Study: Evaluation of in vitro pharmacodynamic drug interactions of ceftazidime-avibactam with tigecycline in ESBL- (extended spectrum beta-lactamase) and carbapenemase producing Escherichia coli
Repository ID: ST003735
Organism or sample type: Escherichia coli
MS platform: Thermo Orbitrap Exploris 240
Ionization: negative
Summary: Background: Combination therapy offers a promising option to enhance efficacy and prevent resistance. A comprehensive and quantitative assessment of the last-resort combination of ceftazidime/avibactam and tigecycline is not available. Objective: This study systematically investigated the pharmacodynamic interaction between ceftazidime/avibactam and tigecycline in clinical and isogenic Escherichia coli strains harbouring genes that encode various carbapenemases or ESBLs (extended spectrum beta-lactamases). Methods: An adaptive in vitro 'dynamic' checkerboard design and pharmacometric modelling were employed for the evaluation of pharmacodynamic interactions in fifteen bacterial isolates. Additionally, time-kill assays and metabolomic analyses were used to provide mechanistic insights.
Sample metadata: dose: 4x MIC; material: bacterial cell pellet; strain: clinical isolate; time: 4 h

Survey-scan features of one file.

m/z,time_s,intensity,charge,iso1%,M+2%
66.0098,86,1.8e6,-,-,-
136.0518,86,6.0e5,-,-,-
201.1134,86,3.8e5,-,-,-
93.0095,86,3.2e5,-,-,-
98.0248,86,2.9e5,-,-,-
120.0205,86,2.7e5,-,-,-
117.9288,86,2.3e5,-,-,-
375.1794,86,1.8e5,-,-,-
699.4785,86,1.5e5,-,-,-
176.0579,86,1.4e5,-,-,-
693.9803,86,1.3e5,-,-,-
133.0409,86,1.2e5,-,-,-
379.2528,86,1.2e5,-,-,-
203.0577,86,1.1e5,-,-,-
226.0736,86,9.9e4,-,-,-
681.4752,86,9.8e4,-,-,-
180.0780,86,9.6e4,-,-,-
151.0627,86,9.3e4,-,-,-
176.0467,86,9.3e4,-,-,-
307.1588,86,9.1e4,-,-,-
172.0518,86,8.7e4,-,-,-
193.0232,86,8.3e4,-,-,-
177.0420,86,7.8e4,-,-,-
221.1548,87,1.8e6,1,14,-
82.0299,87,5.3e5,-,-,-
220.1465,87,5.1e5,1,12,-
690.5068,87,4.9e5,-,-,-
117.0208,87,4.4e5,-,-,-
271.2280,87,2.7e5,-,-,-
291.2001,87,2.1e5,-,-,-
146.0474,87,1.8e5,-,-,-
96.0092,87,1.7e5,-,-,-
160.0518,87,1.7e5,-,-,-
233.1548,87,1.6e5,-,-,-
277.1844,87,1.4e5,-,-,-
431.2111,87,1.4e5,-,-,-
405.2038,87,1.2e5,-,-,-
174.0675,87,1.2e5,-,-,-
245.1396,87,1.1e5,-,-,-
68.0255,87,1.1e5,-,-,-
389.1645,87,9.7e4,-,-,-
73.2947,87,7.7e4,-,-,-
109.0408,88,2.1e6,-,-,-
130.0412,88,1.7e6,-,-,-
124.0518,88,1.2e6,-,-,-
65.9986,88,1.0e6,-,-,-
116.0255,88,1.0e6,-,-,-
67.0302,88,9.5e5,-,-,-
82.0411,88,9.4e5,-,-,-
122.0361,88,9.2e5,-,-,-
104.0256,88,8.5e5,-,-,-
107.0381,88,6.9e5,-,-,-
148.0518,88,6.3e5,-,-,-
97.0408,88,5.7e5,-,-,-
95.0252,88,5.6e5,-,-,-
79.0302,88,5.3e5,-,-,-
105.0460,88,5.2e5,-,-,-
107.0252,88,5.1e5,-,-,-
329.1528,88,5.0e5,1,21,41
587.3590,88,4.8e5,1,39,-
123.0565,88,4.7e5,-,-,-
66.0179,88,4.6e5,-,-,-
144.0569,88,4.5e5,-,-,-
96.0568,88,4.1e5,-,-,-
150.0674,88,3.9e5,-,-,-
138.0674,88,3.8e5,-,-,-
149.0470,88,3.7e5,-,-,-
89.0146,88,3.3e5,-,-,-
467.1415,88,3.3e5,-,-,-
143.0365,88,2.7e5,-,-,-
135.0314,88,2.3e5,-,-,-
80.0255,88,2.3e5,-,-,-
191.1079,88,2.3e5,-,-,-
81.0459,88,2.2e5,-,-,-
147.0314,88,2.2e5,-,-,-
142.0412,88,2.1e5,-,-,-
159.0314,88,2.1e5,-,-,-
64.0067,88,2.0e5,-,-,-
94.0411,88,1.9e5,-,-,-
674.9707,88,1.8e5,-,-,-
178.0624,88,1.7e5,-,-,-
138.0310,88,1.7e5,-,-,-
115.0303,88,1.4e5,-,-,-
158.0555,88,1.3e5,-,-,-
150.0311,88,1.3e5,-,-,-
135.0565,88,1.3e5,-,-,-
218.1049,88,1.2e5,-,-,-
123.0677,88,1.2e5,-,-,-
110.0249,88,8.7e4,-,-,-
72.0092,88,7.8e4,-,-,-
195.1392,88,7.7e4,-,-,-
311.1866,88,5.2e5,-,-,-
309.1704,88,4.9e5,1,17,-
701.4932,88,4.2e5,2,59,-
715.0034,88,2.0e5,-,-,-
356.1721,88,1.9e5,-,-,-
707.4936,88,1.6e5,2,91,-
309.1531,88,1.1e5,-,-,-
155.0019,89,2.1e6,-,-,-
686.9722,89,2.2e5,-,-,-
241.1208,89,1.4e5,-,-,-
87.0088,89,1.3e5,-,-,-
195.0677,89,1.2e5,-,-,-
119.0616,89,8.8e4,-,-,-
341.2700,89,7.9e4,-,-,-
243.1966,89,2.2e5,-,-,-
727.5089,89,9.3e4,-,-,-
61.9817,89,8.6e4,-,-,-
118.9270,89,8.1e4,-,-,-
133.0521,90,2.0e6,-,-,-
186.0787,90,1.6e6,1,9,-
172.0631,90,1.6e6,-,-,-
157.0521,90,1.6e6,-,-,-
213.0896,90,1.5e6,-,-,-
163.0627,90,1.5e6,1,8,-
120.0568,90,1.4e6,-,-,-
171.0678,90,1.3e6,-,-,-
121.0521,90,1.3e6,-,-,-
159.0678,90,1.3e6,-,-,-
147.0678,90,1.0e6,-,-,-
225.0896,90,9.9e5,1,15,-
198.0787,90,8.6e5,1,11,-
134.0361,90,7.5e5,-,-,-
205.0732,90,5.9e5,-,-,-
200.0944,90,5.7e5,-,-,-
184.0630,90,5.6e5,-,-,-
237.0896,90,5.5e5,-,-,-
173.0835,90,5.3e5,-,-,-
161.0835,90,5.1e5,-,-,-
175.0627,90,5.0e5,-,-,-
110.0361,90,4.7e5,-,-,-
212.0943,90,4.5e5,-,-,-
158.0474,90,4.0e5,-,-,-
148.0631,90,4.0e5,-,-,-
227.1052,90,4.0e5,-,-,-
174.0787,90,3.9e5,-,-,-
211.0739,90,3.8e5,-,-,-
196.0631,90,3.7e5,-,-,-
177.0783,90,3.7e5,-,-,-
188.0943,90,3.6e5,-,-,-
266.1161,90,3.6e5,-,-,-
162.0787,90,3.5e5,-,-,-
202.0736,90,3.5e5,-,-,-
134.0599,90,3.4e5,-,-,-
183.0678,90,3.4e5,-,-,-
160.0630,90,3.4e5,-,-,-
134.0725,90,3.4e5,-,-,-
162.0675,90,3.3e5,-,-,-
164.0468,90,3.1e5,-,-,-
135.0678,90,3.1e5,-,-,-
223.0739,90,3.0e5,-,-,-
216.0892,90,3.0e5,-,-,-
201.0896,90,2.9e5,-,-,-
214.0736,90,2.8e5,-,-,-
199.0739,90,2.7e5,-,-,-
119.0364,90,2.6e5,-,-,-
240.1005,90,2.4e5,-,-,-
278.1161,90,2.3e5,-,-,-
226.0848,90,2.2e5,-,-,-
204.0892,90,2.2e5,-,-,-
719.5292,90,1.9e5,-,-,-
229.0845,90,1.8e5,-,-,-
293.1271,90,1.7e5,-,-,-
255.1001,90,1.6e5,-,-,-
254.1162,90,1.6e5,-,-,-
282.1110,90,1.4e5,-,-,-
136.9913,90,1.4e5,-,-,-
228.1005,90,1.4e5,-,-,-
185.0708,90,1.3e5,-,-,-
268.1318,90,1.2e5,-,-,-
257.1158,90,1.2e5,-,-,-
280.1316,90,1.1e5,-,-,-
226.1098,90,1.1e5,-,-,-
176.0943,90,1.0e5,-,-,-
290.1161,90,1.0e5,-,-,-
193.0732,90,9.8e4,-,-,-
699.9801,90,9.5e4,-,-,-
221.1044,90,8.6e4,-,-,-
90.0098,91,1.1e6,-,-,-
99.0201,91,9.3e5,-,-,-
108.0204,91,5.7e5,-,-,-
79.9437,91,3.5e5,-,-,-
84.0285,91,3.2e5,-,-,-
170.0474,91,3.2e5,-,-,-
155.0365,91,2.8e5,-,-,-
121.0283,91,2.6e5,-,-,-
188.0579,91,2.4e5,-,-,-
251.1053,91,2.2e5,-,-,-
224.0944,91,2.2e5,-,-,-
228.0892,91,1.9e5,-,-,-
265.1206,91,1.5e5,-,-,-
158.0726,91,1.5e5,-,-,-
215.1052,91,1.5e5,-,-,-
214.1100,91,1.2e5,-,-,-
197.0833,91,1.2e5,-,-,-
85.0044,91,1.1e5,-,-,-
242.1049,91,1.0e5,-,-,-
270.1110,91,9.4e4,-,-,-
294.1110,91,8.1e4,-,-,-
249.1133,91,1.6e6,1,14,-
236.0965,91,5.7e5,-,-,-
700.9880,91,3.4e5,-,-,-
85.9491,91,3.1e5,-,-,-
241.1447,91,2.7e5,-,-,-
277.1446,91,2.4e5,-,-,-
239.1291,91,2.3e5,-,-,-
215.1654,91,2.1e5,-,-,-
295.1553,91,2.1e5,-,-,-
771.5175,91,1.8e5,-,-,-
141.0923,91,1.6e5,-,-,-
680.4705,91,1.4e5,2,82,-
743.4865,91,1.2e5,-,-,-
298.1298,91,1.1e5,-,-,-
709.0032,91,8.9e4,-,-,-
83.0585,92,1.5e6,-,-,-
171.1028,92,1.4e6,-,-,-
761.5334,92,8.6e5,1,57,16
759.5175,92,5.3e5,1,47,-
185.1185,92,4.6e5,-,-,-
83.1699,92,4.5e5,-,-,-
687.9800,92,4.1e5,-,-,-
80.0553,92,3.2e5,-,-,-
705.4709,92,3.1e5,-,-,-
83.0576,92,2.7e5,-,-,-
82.8345,92,2.4e5,-,-,-
279.1603,92,2.2e5,-,-,-
707.4865,92,2.2e5,-,-,-
229.1811,92,1.6e5,-,-,-
355.1953,92,1.4e5,-,-,-
85.9996,92,1.3e5,-,-,-
731.4864,92,1.3e5,-,-,-
235.0977,92,1.1e5,-,-,-
787.5486,92,1.0e5,-,-,-
133.0521,93,1.9e6,-,-,-
61.0182,93,1.8e6,-,-,-
130.0412,93,1.5e6,-,-,-
118.0412,93,1.4e6,-,-,-
255.1240,93,1.2e6,1,14,-
691.4551,93,1.0e6,1,35,-
134.0362,93,6.7e5,-,-,-
107.0381,93,5.5e5,-,-,-
717.4715,93,5.0e5,1,45,-
123.0565,93,4.2e5,-,-,-
189.0784,93,3.1e5,-,-,-
134.0599,93,2.8e5,-,-,-
665.4399,93,2.8e5,-,-,-
243.1001,93,2.4e5,-,-,-
845.6571,93,2.3e5,1,57,-
205.1599,93,2.1e5,-,-,-
187.0739,93,2.1e5,-,-,-
156.0569,93,2.1e5,-,-,-
191.0940,93,1.9e5,-,-,-
291.1115,93,1.8e5,-,-,-
694.9881,93,1.8e5,-,-,-
341.1797,93,1.7e5,-,-,-
276.1004,93,1.5e5,-,-,-
303.1115,93,1.4e5,-,-,-
344.1384,93,1.3e5,-,-,-
235.0739,93,1.3e5,-,-,-
172.0711,93,1.1e5,-,-,-
267.1002,93,1.1e5,-,-,-
262.0848,93,9.5e4,-,-,-
176.0831,93,9.2e4,-,-,-
213.0896,93,1.1e6,-,-,-
252.1005,93,7.5e5,-,-,-
200.9996,93,6.1e5,-,-,-
210.0787,93,4.6e5,-,-,-
239.1052,93,3.6e5,-,-,-
185.0834,93,3.6e5,-,-,-
169.0522,93,3.3e5,-,-,-
273.1346,93,3.0e5,-,-,-
190.0736,93,2.8e5,-,-,-
763.5125,93,2.7e5,-,-,-
187.0627,93,2.5e5,-,-,-
327.1639,93,2.0e5,-,-,-
200.0580,93,1.8e5,-,-,-
671.4648,93,1.6e5,-,-,-
713.4946,93,1.5e5,-,-,-
349.1330,93,1.2e5,-,-,-
102.0643,93,1.0e5,-,-,-
158.1269,93,8.4e4,-,-,-
209.1549,94,2.0e6,1,13,-
112.9857,94,2.0e6,-,-,-
269.1396,94,1.3e6,-,-,-
76.4999,94,5.1e5,-,-,-
238.0848,94,2.7e5,-,-,-
285.1345,94,2.5e5,-,-,-
735.4818,94,2.3e5,1,34,-
72.9932,94,1.9e5,-,-,-
239.9701,94,1.4e5,-,-,-
199.9530,94,1.4e5,-,-,-
217.0732,94,9.0e4,-,-,-
285.2074,94,8.9e4,-,-,-
660.4607,95,2.0e6,1,40,-
116.9346,95,1.6e6,-,-,-
147.9467,95,1.4e6,-,-,-
434.7603,95,1.3e6,2,45,-
85.0296,95,1.2e6,-,-,-
459.2060,95,1.2e6,1,17,-
728.5233,95,1.1e6,1,38,-
181.0179,95,1.0e6,-,-,-
227.1291,95,9.1e5,-,-,-
130.9314,95,9.0e5,-,-,-
277.1228,95,8.4e5,-,-,-
700.4885,95,7.8e5,-,-,-
125.9004,95,7.6e5,-,-,-
131.0365,95,7.3e5,-,-,-
206.9600,95,6.9e5,-,-,-
216.9944,95,6.2e5,-,-,-
634.4454,95,6.1e5,1,30,-
149.9449,95,6.1e5,-,-,-
691.5107,95,5.5e5,1,45,-
125.8992,95,5.4e5,-,-,-
169.0872,95,5.4e5,-,-,-
730.5399,95,4.8e5,1,42,-
79.6146,95,4.6e5,-,-,-
257.1395,95,4.3e5,-,-,-
674.4758,95,3.8e5,1,65,-
229.1446,95,3.3e5,-,-,-
201.1499,95,3.3e5,-,-,-
103.9568,95,3.0e5,-,-,-
76.6114,95,2.9e5,-,-,-
79.3906,95,2.8e5,-,-,-
275.0114,95,2.7e5,-,-,-
211.1341,95,2.5e5,-,-,-
499.2373,95,2.5e5,-,-,-
241.0306,95,2.3e5,-,-,-
199.1341,95,2.3e5,-,-,-
101.0245,95,2.2e5,-,-,-
171.9579,95,2.1e5,-,-,-
267.0907,95,2.0e5,-,-,-
243.1602,95,2.0e5,-,-,-
217.1447,95,1.9e5,-,-,-
676.4919,95,1.9e5,-,-,-
215.1290,95,1.9e5,-,-,-
704.4863,95,1.8e5,-,-,-
243.1240,95,1.6e5,-,-,-
203.9397,95,1.6e5,-,-,-
225.1498,95,1.5e5,-,-,-
259.1189,95,1.5e5,-,-,-
164.0832,95,1.1e5,-,-,-
119.0252,95,8.3e4,-,-,-
314.7290,95,1.9e6,-,-,-
194.9739,95,1.9e6,-,-,-
177.0923,95,1.8e6,1,14,-
123.9022,95,1.5e6,-,-,-
310.7334,95,1.3e6,-,-,-
173.1184,95,1.3e6,-,-,-
303.7655,95,1.2e6,-,-,-
169.0984,95,1.2e6,-,-,-
203.8691,95,1.1e6,-,-,-
216.8302,95,1.1e6,-,-,-
236.8793,95,1.0e6,-,-,-
205.8673,95,9.4e5,-,-,-
183.1028,95,9.4e5,-,-,-
266.0745,95,8.8e5,-,-,-
187.1341,95,8.7e5,-,-,-
251.0594,95,8.6e5,-,-,-
200.0932,95,8.6e5,-,-,-
259.1089,95,8.4e5,-,-,-
196.9721,95,8.4e5,-,-,-
301.7676,95,8.1e5,-,-,-
305.7635,95,7.6e5,-,-,-
238.8775,95,7.4e5,-,-,-
199.1090,95,7.1e5,-,-,-
157.0872,95,6.5e5,-,-,-
163.0767,95,6.5e5,-,-,-
172.1062,95,5.7e5,-,-,-
356.1039,95,4.8e5,-,-,-
275.1402,95,4.6e5,-,-,-
205.0872,95,4.0e5,-,-,-
227.7939,95,3.0e5,-,-,-
127.8975,95,3.0e5,-,-,-
213.1134,95,2.9e5,-,-,-
199.0978,95,2.7e5,-,-,-
134.0474,95,2.7e5,-,-,-
159.1029,95,2.6e5,-,-,-
187.0548,95,2.1e5,-,-,-
324.1122,95,2.0e5,-,-,-
187.0977,95,2.0e5,-,-,-
211.0977,95,2.0e5,-,-,-
105.9550,95,1.7e5,-,-,-
283.9064,95,1.7e5,-,-,-
71.0139,95,1.5e5,-,-,-
238.1088,95,1.5e5,-,-,-
127.0766,95,1.4e5,-,-,-
143.0715,95,1.4e5,-,-,-
448.2697,95,1.3e5,-,-,-
160.8682,95,1.1e5,-,-,-
223.7985,96,1.9e6,-,-,-
221.8007,96,1.9e6,-,-,-
101.0609,96,1.7e6,-,-,-
225.7960,96,1.0e6,-,-,-
464.2786,96,9.0e5,1,21,-
233.0933,96,4.1e5,-,-,-
584.2727,96,1.6e5,-,-,-
136.8629,96,1.2e5,-,-,-
227.9841,96,8.3e4,-,-,-
247.0589,96,7.5e4,-,-,-
132.8680,96,6.8e5,-,-,-
